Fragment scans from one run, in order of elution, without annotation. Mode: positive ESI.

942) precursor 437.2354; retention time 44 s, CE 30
ABUNDANT [>25%]	303.1205

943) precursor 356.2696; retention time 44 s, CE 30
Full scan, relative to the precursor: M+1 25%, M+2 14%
ABUNDANT [>25%]	184.1694
LESS ABUNDANT [5-25%]	356.2716,60.0807
LOW ABUNDANCE [<5%]	295.8118,102.1276

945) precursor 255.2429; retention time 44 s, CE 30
ABUNDANT [>25%]	255.2437
LESS ABUNDANT [5-25%]	237.1967,155.1183,151.0098,123.0807,121.1009,104.9920,90.9360,89.0596,74.8829

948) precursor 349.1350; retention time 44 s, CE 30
ABUNDANT [>25%]	349.1344,267.0599,60.0807
LESS ABUNDANT [5-25%]	289.9430,62.9817

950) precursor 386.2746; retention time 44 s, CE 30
ABUNDANT [>25%]	346.9674,185.1711,102.1275,94.0053,87.0435,60.0808

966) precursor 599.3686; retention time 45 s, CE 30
ABUNDANT [>25%]	185.1643
LESS ABUNDANT [5-25%]	497.1804,441.6778,342.2312,329.9801,205.9728,185.1289

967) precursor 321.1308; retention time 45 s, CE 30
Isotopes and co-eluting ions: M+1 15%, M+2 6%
ABUNDANT [>25%]	321.1303
LOW ABUNDANCE [<5%]	68.2407

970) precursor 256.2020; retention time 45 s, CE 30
ABUNDANT [>25%]	256.2000,238.2164,231.2905,198.1239,181.1332,168.0763,155.1182,154.1227,133.0857,89.0598

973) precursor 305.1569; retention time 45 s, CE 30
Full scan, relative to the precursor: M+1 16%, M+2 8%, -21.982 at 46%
ABUNDANT [>25%]	305.1581
LOW ABUNDANCE [<5%]	60.0807

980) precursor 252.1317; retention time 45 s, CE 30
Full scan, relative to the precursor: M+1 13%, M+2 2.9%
ABUNDANT [>25%]	252.1320
LOW ABUNDANCE [<5%]	113.8396

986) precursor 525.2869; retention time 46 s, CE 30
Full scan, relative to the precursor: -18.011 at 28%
ABUNDANT [>25%]	525.2917
LESS ABUNDANT [5-25%]	275.1061,252.1327,111.0913
LOW ABUNDANCE [<5%]	114.9913

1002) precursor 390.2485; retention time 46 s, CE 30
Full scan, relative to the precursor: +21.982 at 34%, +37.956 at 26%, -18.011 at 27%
ABUNDANT [>25%]	390.2466,102.0906,100.1118,88.9248,60.0806
LESS ABUNDANT [5-25%]	290.2366,149.0237,146.1171,67.9639

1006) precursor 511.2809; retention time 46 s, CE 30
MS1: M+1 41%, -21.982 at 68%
ABUNDANT [>25%]	184.0733,97.0758
LESS ABUNDANT [5-25%]	251.2044

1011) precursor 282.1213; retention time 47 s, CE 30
ABUNDANT [>25%]	120.0447,104.9922,89.0602,60.0808,58.9110,56.8994

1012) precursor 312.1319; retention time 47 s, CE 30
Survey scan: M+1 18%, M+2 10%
ABUNDANT [>25%]	312.1362,265.8397,181.0467,159.0662,155.0311,129.8969,101.1369

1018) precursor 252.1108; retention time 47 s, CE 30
ABUNDANT [>25%]	59.0491

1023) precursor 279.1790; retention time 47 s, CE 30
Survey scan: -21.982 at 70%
ABUNDANT [>25%]	279.1808
LESS ABUNDANT [5-25%]	259.1749,220.1067,217.1259,216.1231,159.0656,149.0238,123.1171,118.0650,58.0650

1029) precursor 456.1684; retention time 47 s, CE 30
ABUNDANT [>25%]	456.1745,192.8235,184.1700,151.0521,116.1070,102.0913
LESS ABUNDANT [5-25%]	264.8100,92.9323

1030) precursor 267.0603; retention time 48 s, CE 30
ABUNDANT [>25%]	250.2175,249.2318,249.1968,249.1446,208.1679,123.0804,69.0696,60.0807

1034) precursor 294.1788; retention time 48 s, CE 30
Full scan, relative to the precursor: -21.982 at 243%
ABUNDANT [>25%]	294.1775
LESS ABUNDANT [5-25%]	129.9099,67.9151

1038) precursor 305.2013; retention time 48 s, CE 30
ABUNDANT [>25%]	305.2021
LESS ABUNDANT [5-25%]	71.1373,69.8202,60.0807,58.2816

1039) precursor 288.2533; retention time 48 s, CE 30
ABUNDANT [>25%]	288.2557,206.1020,187.1434,146.1177,106.0862,90.0918,88.0757,83.0854,60.0808,59.0603

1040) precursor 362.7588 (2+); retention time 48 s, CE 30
ABUNDANT [>25%]	541.3505,362.7590,312.7140,102.0912
LESS ABUNDANT [5-25%]	585.3734,341.2438,313.2159,212.1643,202.1072,123.1167

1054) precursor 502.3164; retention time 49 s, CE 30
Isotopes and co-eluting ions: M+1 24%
ABUNDANT [>25%]	88.1119
LOW ABUNDANCE [<5%]	418.0150,266.2492,135.0807,129.0547,119.0852,89.1154,88.0758,87.0916,59.0602

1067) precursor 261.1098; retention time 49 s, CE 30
ABUNDANT [>25%]	243.2157,155.1615,154.1593,144.1018,144.0445,130.0865,124.1675,121.1015,112.8498,88.0758

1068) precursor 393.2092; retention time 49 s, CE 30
ABUNDANT [>25%]	4506.4248,969.0229

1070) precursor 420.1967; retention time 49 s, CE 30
ABUNDANT [>25%]	184.0743,92.0440

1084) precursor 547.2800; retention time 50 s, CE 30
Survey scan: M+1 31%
ABUNDANT [>25%]	133.0758
LOW ABUNDANCE [<5%]	134.0793,119.0856

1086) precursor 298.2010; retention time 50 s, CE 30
ABUNDANT [>25%]	298.2034,280.2274,242.1397,215.7520,198.1241,167.1435,115.0394,113.0598,112.0757,109.1013

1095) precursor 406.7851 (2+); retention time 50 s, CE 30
ABUNDANT [>25%]	629.3979,406.7852,102.0911
LESS ABUNDANT [5-25%]	630.4027,356.7406,264.1465,256.1907,215.1530,184.1691,123.1170

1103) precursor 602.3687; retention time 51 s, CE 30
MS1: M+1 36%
ABUNDANT [>25%]	184.0745,171.1386,153.1277,119.0856
LESS ABUNDANT [5-25%]	597.6083,593.9415,188.1628

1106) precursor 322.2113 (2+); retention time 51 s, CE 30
ABUNDANT [>25%]	460.2560,322.2106,272.1674,260.1478,215.1515,193.1385,123.1172,102.0913
LESS ABUNDANT [5-25%]	346.2226,216.1242

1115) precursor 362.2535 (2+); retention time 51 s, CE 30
ABUNDANT [>25%]	541.3500,312.7160,220.1176,202.1066,123.1167,102.0911,88.0754
LESS ABUNDANT [5-25%]	585.3737,362.2506,212.1642

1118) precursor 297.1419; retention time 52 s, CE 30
ABUNDANT [>25%]	297.1398
LESS ABUNDANT [5-25%]	279.1976,252.2267,139.1116,133.0642,123.1163,123.0804,111.0806,109.1011,107.0858

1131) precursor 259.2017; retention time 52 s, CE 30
ABUNDANT [>25%]	146.1178,141.1019,86.0965,59.0492,58.9159

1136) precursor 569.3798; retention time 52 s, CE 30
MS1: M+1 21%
ABUNDANT [>25%]	569.3857,298.2014,72.0808
LESS ABUNDANT [5-25%]	468.7241,437.3332,362.7593,327.1883,223.2272,123.1177,104.1074

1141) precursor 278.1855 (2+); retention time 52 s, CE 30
ABUNDANT [>25%]	261.1857,258.1705,216.1229,171.1253,149.0235,123.1165,115.0754,113.0957,111.0440,97.0647

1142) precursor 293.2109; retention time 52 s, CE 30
ABUNDANT [>25%]	293.2135,202.1078,146.1184,120.0806,109.0643,101.0597

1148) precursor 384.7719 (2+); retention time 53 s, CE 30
ABUNDANT [>25%]	585.3745,384.7720,102.0912
LESS ABUNDANT [5-25%]	586.3776,284.1850,234.1771,202.1073,128.1067,123.1166
LOW ABUNDANCE [<5%]	103.0946

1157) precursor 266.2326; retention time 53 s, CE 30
ABUNDANT [>25%]	60.0807
LESS ABUNDANT [5-25%]	248.2017,203.9867,137.0955

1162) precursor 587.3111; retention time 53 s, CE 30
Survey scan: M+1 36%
ABUNDANT [>25%]	173.1071
LOW ABUNDANCE [<5%]	184.0737,174.1103,173.0795

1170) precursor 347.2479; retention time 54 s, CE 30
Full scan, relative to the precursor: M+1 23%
ABUNDANT [>25%]	347.2486
LOW ABUNDANCE [<5%]	188.1559,186.9025,147.0568,136.9478

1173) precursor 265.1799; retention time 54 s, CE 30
ABUNDANT [>25%]	187.1494,142.1113,125.0974,124.9147,73.0645

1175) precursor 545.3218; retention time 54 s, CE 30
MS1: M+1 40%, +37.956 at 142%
ABUNDANT [>25%]	131.1177
LESS ABUNDANT [5-25%]	119.0848
LOW ABUNDANCE [<5%]	173.5535,160.4733,59.8647

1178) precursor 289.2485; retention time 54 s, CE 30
ABUNDANT [>25%]	289.2505,271.2387,253.2283,213.1965,195.1848,169.0855
LESS ABUNDANT [5-25%]	260.9546,231.2083,99.0805,79.0005

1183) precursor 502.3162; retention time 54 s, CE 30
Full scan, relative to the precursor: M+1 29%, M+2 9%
ABUNDANT [>25%]	88.1119
LOW ABUNDANCE [<5%]	402.2104,225.1128,129.0553,119.0855,89.1146,89.1071,88.0756,87.0916,72.0807

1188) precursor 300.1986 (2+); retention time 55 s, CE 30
ABUNDANT [>25%]	416.2271,302.1964,300.1984,216.1228,193.1383,123.1167,102.0912
LESS ABUNDANT [5-25%]	202.1068,193.6402,159.0650

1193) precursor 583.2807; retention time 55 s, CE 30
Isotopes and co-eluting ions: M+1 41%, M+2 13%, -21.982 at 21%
ABUNDANT [>25%]	169.0757
LOW ABUNDANCE [<5%]	184.1703,113.0599,102.0914

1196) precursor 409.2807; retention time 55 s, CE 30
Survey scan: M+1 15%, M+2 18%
ABUNDANT [>25%]	409.2814,309.1917,252.1342,196.0723
LESS ABUNDANT [5-25%]	353.2190,269.1610,253.1305

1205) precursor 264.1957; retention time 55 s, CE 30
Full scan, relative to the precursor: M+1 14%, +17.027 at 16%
ABUNDANT [>25%]	264.1974
LESS ABUNDANT [5-25%]	246.1854,231.7574

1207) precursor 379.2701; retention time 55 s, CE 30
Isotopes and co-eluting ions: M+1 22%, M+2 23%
ABUNDANT [>25%]	379.2703
LESS ABUNDANT [5-25%]	333.0827,275.7038,196.0708,184.1685,123.1148,83.0854,69.0698,65.9937

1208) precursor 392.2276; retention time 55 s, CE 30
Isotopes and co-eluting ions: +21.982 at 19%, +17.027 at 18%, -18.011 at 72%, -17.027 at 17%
ABUNDANT [>25%]	376.2592,113.0591
LESS ABUNDANT [5-25%]	370.8345,236.1022,227.8962,149.0234,66.0296

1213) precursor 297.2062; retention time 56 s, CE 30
ABUNDANT [>25%]	297.2035,279.2328,141.0905,139.1113,133.0650,123.0797,121.1013,111.0803,109.1009
LESS ABUNDANT [5-25%]	102.1402

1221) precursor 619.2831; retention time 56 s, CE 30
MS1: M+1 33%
ABUNDANT [>25%]	205.0792
LESS ABUNDANT [5-25%]	164.0403
LOW ABUNDANCE [<5%]	345.8956,206.0829,205.0577,184.0731,146.1126

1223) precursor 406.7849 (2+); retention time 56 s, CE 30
ABUNDANT [>25%]	406.7843,102.0913
LESS ABUNDANT [5-25%]	630.4066,629.4020,356.7410,256.1908,146.1180,123.1170,97.0650,88.1116

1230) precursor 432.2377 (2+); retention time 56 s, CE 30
ABUNDANT [>25%]	435.2820,434.7800,335.2280,334.7276,202.1076,135.0805,123.1166,120.0887,119.0854,102.0913

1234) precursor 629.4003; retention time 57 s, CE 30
ABUNDANT [>25%]	609.4124,328.2109,246.1330,214.1798,184.0727,118.9249,94.0393,88.0887

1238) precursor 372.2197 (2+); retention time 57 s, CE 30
ABUNDANT [>25%]	384.9720,355.7661,322.1776,265.1598,216.1230,215.1168,102.0914,101.4163,94.1204,88.1119

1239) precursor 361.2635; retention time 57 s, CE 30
ABUNDANT [>25%]	361.2654
LESS ABUNDANT [5-25%]	224.0835,88.1120,71.9329

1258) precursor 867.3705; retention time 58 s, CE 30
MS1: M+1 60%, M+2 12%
ABUNDANT [>25%]	453.1668,184.0733
LOW ABUNDANCE [<5%]	284.8669,280.2211

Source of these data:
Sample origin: Caenorhabditis elegans
Acquired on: Thermo Orbitrap ID-X Tribrid
Time: day 1 adult
Genotype: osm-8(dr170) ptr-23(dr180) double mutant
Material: whole worms (day 1 adults)
Medium: NGM plates with OP50, 51 mM NaCl
Method: positive mode lipidomics, C18
Sample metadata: sample source: C.Elegans tissue
Data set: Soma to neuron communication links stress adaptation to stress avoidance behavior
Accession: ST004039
